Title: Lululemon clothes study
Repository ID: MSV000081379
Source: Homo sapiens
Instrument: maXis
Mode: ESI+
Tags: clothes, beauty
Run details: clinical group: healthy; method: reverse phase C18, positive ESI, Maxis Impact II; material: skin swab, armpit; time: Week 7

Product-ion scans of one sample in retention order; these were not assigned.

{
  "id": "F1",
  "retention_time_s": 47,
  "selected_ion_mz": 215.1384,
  "Mz": [116.071, 116.107, 129.101, 174.966, 181.023, 198.956, 199.038, 215.142],
  "ab": [21, 24, 25, 22, 22, 25, 25, 100]
}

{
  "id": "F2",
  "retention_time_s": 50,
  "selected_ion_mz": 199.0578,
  "Mz": [110.074, 120.012, 120.080, 136.956, 150.870, 158.087, 164.087, 181.040, 191.095, 195.985, 199.060],
  "ab": [11, 12, 9, 9, 9, 8, 7, 6, 9, 10, 100]
}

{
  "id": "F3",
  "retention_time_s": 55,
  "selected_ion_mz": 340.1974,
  "Mz": [155.986, 158.091, 175.100, 175.121, 176.119, 176.889, 185.105, 195.107, 196.116, 245.162, 249.223, 255.140, 329.392, 340.200],
  "ab": [26, 23, 20, 37, 25, 23, 19, 19, 22, 21, 22, 24, 28, 100]
}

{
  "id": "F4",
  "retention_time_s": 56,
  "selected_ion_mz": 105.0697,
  "Mz": [79.054, 105.070],
  "ab": [13, 100]
}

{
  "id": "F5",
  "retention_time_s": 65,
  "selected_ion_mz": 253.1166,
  "Mz": [146.071, 166.084, 166.112, 167.096, 170.969, 175.127, 184.973, 198.940, 207.115, 213.928, 234.952, 235.107, 243.901, 253.119],
  "ab": [15, 26, 16, 16, 16, 33, 16, 13, 13, 16, 22, 13, 14, 100]
}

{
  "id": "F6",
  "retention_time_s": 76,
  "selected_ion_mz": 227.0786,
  "Mz": [86.099, 100.086, 116.069, 149.060, 168.016, 181.951, 182.054, 209.028, 209.950, 210.042, 211.236],
  "ab": [36, 27, 100, 36, 52, 40, 28, 36, 39, 22, 21]
}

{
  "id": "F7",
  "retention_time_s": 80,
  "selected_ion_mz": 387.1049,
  "Mz": [129.019, 146.060, 188.070, 188.136, 189.075, 205.047, 205.097, 205.156, 206.049, 207.052, 240.028, 243.991, 314.044, 338.673],
  "ab": [11, 11, 100, 10, 29, 78, 71, 15, 22, 13, 11, 10, 14, 13]
}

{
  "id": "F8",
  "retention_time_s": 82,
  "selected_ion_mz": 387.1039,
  "Mz": [133.109, 143.103, 146.058, 157.079, 171.068, 188.070, 205.024, 205.049, 205.098, 205.133, 213.063, 225.106, 239.023, 365.041],
  "ab": [18, 17, 14, 15, 25, 100, 18, 92, 76, 17, 14, 15, 22, 15]
}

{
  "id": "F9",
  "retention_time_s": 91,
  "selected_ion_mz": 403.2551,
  "Mz": [171.076, 211.137, 213.890, 231.149, 239.103, 239.147, 251.128, 258.145, 281.055, 311.881, 325.069, 338.874, 385.243, 403.254],
  "ab": [21, 25, 19, 22, 17, 21, 19, 26, 38, 29, 27, 20, 26, 100]
}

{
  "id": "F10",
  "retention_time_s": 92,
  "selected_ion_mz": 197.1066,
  "Mz": [83.083, 86.974, 86.993, 97.991, 105.002, 111.083, 121.926, 123.011, 123.156, 136.076, 162.109, 174.103, 179.104, 181.087],
  "ab": [22, 41, 100, 36, 78, 50, 43, 38, 20, 58, 58, 61, 27, 35]
}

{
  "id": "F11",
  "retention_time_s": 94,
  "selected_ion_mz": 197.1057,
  "Mz": [85.029, 86.988, 105.001, 106.006, 122.022, 136.076, 136.102, 155.077, 162.116, 162.139, 174.974, 178.040, 187.863, 188.973],
  "ab": [25, 51, 100, 26, 28, 27, 36, 21, 43, 30, 22, 32, 6, 22]
}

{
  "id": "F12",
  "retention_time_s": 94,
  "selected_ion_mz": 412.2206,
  "Mz": [83.063, 95.060, 110.071, 111.083, 156.076, 157.079, 175.019, 223.871, 253.121, 284.132, 328.901, 394.212, 403.190, 412.218],
  "ab": [21, 16, 13, 15, 58, 15, 15, 16, 14, 15, 16, 30, 16, 100]
}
